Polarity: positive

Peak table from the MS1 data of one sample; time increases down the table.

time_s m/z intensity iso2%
258 536.249 1.1e1 -
260 186.968 2.7e1 -
261 155.006 3.4e1 -
261 110.021 1.5e1 -
261 158.011 1.1e1 -
261 113.022 4.1e0 -
262 130.973 3.0e1 -
262 117.939 4.1e0 -
262 107.072 5.1e0 -
263 197.088 4.2e1 -
263 112.016 1.4e1 -
264 577.187 1.7e1 -
264 149.950 4.1e0 -
265 840.145 3.8e1 -
265 647.167 3.2e1 -
265 627.950 2.4e1 -
265 651.626 1.8e1 -
265 177.058 1.4e1 -
265 421.580 9.1e0 -
265 169.990 8.5e0 -
266 657.178 8.1e0 -
266 143.959 8.1e0 -
266 112.969 8.1e0 -
267 112.021 1.2e1 -
268 579.179 2.3e1 -
268 185.992 1.9e1 -
268 115.968 1.2e1 -
268 113.022 5.1e0 -
269 159.976 9.1e0 -
269 100.508 7.1e0 -
269 169.978 1.1e1 -
270 771.217 1.8e1 -
271 596.180 2.3e1 -
271 110.019 1.3e1 -
271 536.240 9.3e0 -
271 102.019 6.5e0 -
271 682.152 2.3e1 -
271 158.014 1.3e1 -
271 111.987 1.2e1 -
272 715.153 4.1e1 -
272 201.015 1.7e1 -
272 111.522 6.1e0 -
273 566.177 9.1e0 -
273 130.005 7.0e0 -
273 155.005 3.9e1 -
273 145.938 1.0e1 -
274 130.975 3.3e1 -
275 757.205 3.6e1 -
275 610.183 4.1e0 -
275 117.937 4.1e0 -
276 130.970 3.2e1 -
276 100.512 1.7e1 -
277 102.093 2.3e1 -
277 611.168 1.6e1 -
277 142.966 8.1e0 -
278 347.177 2.5e1 -
278 163.142 1.7e1 -
278 186.966 2.3e1 -
278 169.983 1.2e1 -
278 107.077 8.1e0 -
279 669.167 3.9e1 -
279 112.020 1.3e1 -
279 143.971 7.1e0 -
279 404.148 6.1e0 -
279 161.062 5.1e0 -
280 609.199 1.7e1 -
281 165.060 3.5e1 -
281 289.994 2.6e1 -
281 102.096 2.5e1 -
282 117.962 6.1e0 -
282 142.957 5.1e0 -
283 114.977 1.4e1 -
283 469.194 9.1e0 -
283 102.015 4.6e0 -
283 129.958 4.1e0 -
284 577.157 2.1e1 -
284 112.966 6.3e0 -
284 159.976 6.1e0 -
284 130.974 3.8e1 -
284 182.991 1.8e1 -
284 832.233 7.1e0 -
285 655.205 3.0e1 -
285 172.004 8.0e0 -
285 115.965 1.4e1 -
286 111.023 4.0e1 -
286 185.996 1.4e1 -
286 156.964 5.1e0 -
287 111.523 6.1e0 -
287 597.170 4.1e0 -
288 139.974 1.2e1 -
288 130.013 1.0e1 -
289 149.034 6.1e0 -
289 131.975 5.1e0 -
290 171.156 7.1e0 -
291 428.089 2.6e1 -
291 679.100 2.3e1 -
291 398.063 9.1e0 -
291 678.098 2.3e1 -
291 800.217 1.4e1 -
291 804.907 1.1e1 -
291 420.097 6.1e0 -
292 211.143 1.7e1 -
292 772.974 1.5e1 -
292 812.668 1.5e1 -
292 1564.370 1.2e1 -
292 793.200 3.7e1 -
293 648.101 2.4e1 -
293 624.288 1.1e1 -
293 111.520 6.1e0 -
294 130.971 4.0e1 -
294 139.966 1.1e1 -
295 577.171 3.5e1 -
295 595.173 3.0e1 -
296 112.960 9.1e0 -
297 147.975 4.1e0 -
299 128.957 4.3e1 -
299 303.887 7.1e0 -
299 155.007 3.4e1 -
299 100.509 8.8e0 -
299 107.074 5.1e0 -
301 671.207 3.1e1 -
301 185.987 1.7e1 -
301 757.200 4.1e0 -
301 102.025 9.1e0 -
301 209.162 6.1e0 -
302 182.201 1.7e1 -
302 594.283 1.3e1 -
302 169.985 8.1e0 -
303 655.207 2.4e1 -
303 182.990 2.1e1 -
303 139.975 1.1e1 -
303 569.335 2.0e1 -
304 115.968 1.5e1 -
304 569.826 9.1e0 -
304 559.175 1.1e1 -
305 509.144 2.9e1 -
305 110.023 1.8e1 -
306 307.116 1.7e1 -
306 145.057 9.5e0 -
306 155.003 3.2e1 -
306 112.017 2.7e1 -
306 121.128 7.1e0 -
307 130.972 3.6e1 -
307 144.990 4.1e0 -
307 596.189 8.1e0 -
308 182.190 5.1e0 -
309 802.232 2.8e1 -
309 142.967 9.1e0 -
310 594.288 1.3e1 -
311 578.148 5.1e0 -
311 143.040 4.1e0 -
311 169.984 1.0e1 -
311 588.355 8.1e0 -
311 159.969 8.1e0 -
313 172.001 6.1e0 -
313 140.996 5.1e0 -
313 111.989 1.9e1 -
314 105.038 1.5e1 -
314 156.994 5.1e0 -
314 207.076 5.1e0 -
314 797.338 4.1e0 -
314 354.102 4.1e1 -
314 112.970 8.1e0 -
316 155.007 3.7e1 -
316 100.512 1.5e1 -
316 111.985 2.1e1 -
316 112.018 1.4e1 -
317 110.022 1.7e1 -
317 829.195 3.6e1 -
317 1047.200 4.1e0 -
318 525.131 3.1e1 -
318 593.064 1.8e1 -
319 128.959 3.5e1 -
319 469.056 1.0e1 -
319 149.959 6.3e0 -
320 845.224 2.8e1 -
320 522.252 8.1e0 -
320 142.970 1.2e1 -
320 117.939 4.1e0 -
321 128.955 4.3e1 -
321 185.990 1.8e1 -
321 115.973 1.6e1 -
321 158.011 1.0e1 -
322 201.018 2.4e1 -
322 115.968 1.4e1 -
322 114.970 7.1e0 -
322 102.096 2.4e1 -
325 155.007 2.9e1 -
325 100.509 8.9e0 -
326 186.968 3.2e1 -
326 520.260 1.8e1 -
326 112.023 2.0e1 -
326 479.102 5.1e0 -
327 126.963 4.1e0 -
327 102.093 2.5e1 -
328 100.512 1.8e1 -
328 115.967 1.1e1 -
328 258.900 5.5e0 -
328 195.919 4.1e0 -
329 492.141 7.1e0 -
